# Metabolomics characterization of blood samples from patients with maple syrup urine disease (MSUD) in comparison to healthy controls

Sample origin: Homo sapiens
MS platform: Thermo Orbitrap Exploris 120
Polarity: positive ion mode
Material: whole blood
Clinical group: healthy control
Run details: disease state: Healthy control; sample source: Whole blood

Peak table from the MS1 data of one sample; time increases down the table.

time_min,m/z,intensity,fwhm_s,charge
1.89,407.2407,1.3e5,5,-
1.89,120.0256,1.3e5,6,-
1.89,255.2319,1.1e5,5,-
1.89,442.3894,1.1e5,2,-
1.89,251.1278,7.6e5,5,-
1.89,313.2373,4.8e5,8,-
1.89,209.1172,2.8e5,5,-
1.89,91.5047,1.8e5,14,-
1.89,192.1383,1.8e5,4,-
1.89,358.2588,1.8e5,12,-
1.89,568.3147,1.7e5,8,-
1.89,446.3114,1.4e5,8,-
1.89,456.2956,1.1e5,7,-
1.90,431.3924,6.9e5,3,-
1.90,369.2037,3.7e5,4,1
1.90,90.0084,2.2e5,1,-
1.90,385.1675,1.6e5,4,-
1.90,111.9685,1.2e5,15,-
1.90,561.3389,1.0e5,4,-
1.90,260.1679,3.3e5,5,-
1.90,541.8295,2.7e5,9,-
1.90,464.2418,2.0e5,4,2
1.90,328.2482,1.6e5,10,-
1.90,416.3006,1.3e5,12,-
1.91,269.1285,5.8e5,9,-
1.91,371.3268,2.9e5,3,-
1.91,329.0052,2.3e5,4,-
1.91,297.1333,2.1e5,5,-
1.91,221.1172,1.5e5,4,-
1.91,553.3097,1.4e5,7,-
1.91,562.8348,4.8e5,11,-
1.91,388.3938,3.8e5,2,1
1.91,480.2131,2.2e5,4,-
1.91,431.2064,2.0e5,4,-
1.91,414.2851,1.9e5,7,-
1.91,479.2053,1.6e5,4,-
1.91,428.3007,1.6e5,12,-
1.91,183.9882,1.6e5,3,-
1.92,235.1329,6.5e5,5,-
1.92,113.0169,3.6e5,16,-
1.92,327.0081,2.3e5,4,-
1.92,458.4204,2.2e5,3,-
1.92,94.0452,2.2e5,12,-
1.92,453.1884,1.8e5,7,-
1.92,311.1853,3.3e5,4,-
1.92,252.1312,1.1e5,3,-
1.93,456.4049,3.4e5,2,-
1.93,262.5879,1.2e5,3,-
1.93,560.2988,1.1e5,3,-
1.93,270.1318,1.1e5,4,-
1.93,118.5279,4.8e5,17,-
1.93,109.5219,4.5e5,17,-
1.93,483.2490,1.4e5,5,-
1.93,155.9931,1.3e5,3,-
1.93,477.2473,1.0e5,4,-
1.93,425.1490,7.1e5,5,1
1.93,340.3938,3.4e5,2,-
1.93,255.1955,1.9e5,5,-
1.93,556.3145,1.8e5,8,-
1.93,767.4348,1.5e5,3,-
1.93,89.0084,1.3e5,8,-
1.93,463.2782,1.3e5,6,-
1.93,362.2173,1.2e5,6,-
1.93,552.3019,1.1e5,6,-
1.93,540.3018,1.1e5,2,-
1.93,553.8115,1.1e5,3,-
1.94,409.1751,9.9e5,5,1
1.94,404.2197,8.9e5,4,1
1.94,510.2383,3.9e5,4,1
1.94,262.0863,3.5e5,3,-
1.94,868.3756,2.2e5,4,-
1.94,135.0806,1.9e5,6,-
1.94,561.3252,1.8e5,9,2
1.94,487.1622,1.5e5,4,-
1.94,460.2526,1.5e5,5,-
1.94,570.3299,1.4e5,6,-
1.94,547.2898,1.2e5,6,-
1.94,818.4240,1.1e5,2,-
1.94,847.4461,1.1e5,3,-
1.94,562.3331,8.3e5,10,1
1.94,548.8192,6.4e5,7,2
1.94,295.1904,5.5e5,4,-
1.94,445.2464,3.2e5,5,1
1.94,90.0084,3.0e5,3,-
1.94,525.3746,2.3e5,12,-
1.94,282.5995,1.9e5,4,-
1.94,482.2068,1.8e5,4,-
1.94,201.1849,1.7e5,7,-
1.94,839.3537,1.5e5,3,1
1.94,560.3175,1.3e5,8,-
1.94,103.0505,1.3e5,20,-
1.94,498.2730,1.1e5,2,-
1.95,541.3279,4.0e5,9,-
1.95,172.9563,2.8e5,14,-
1.95,465.1800,1.7e5,4,-
1.95,155.9934,1.6e5,4,-
1.95,460.2887,1.5e5,9,-
1.95,87.0041,1.4e5,5,-
1.95,109.5243,1.4e5,13,-
1.95,530.1924,1.4e5,4,-
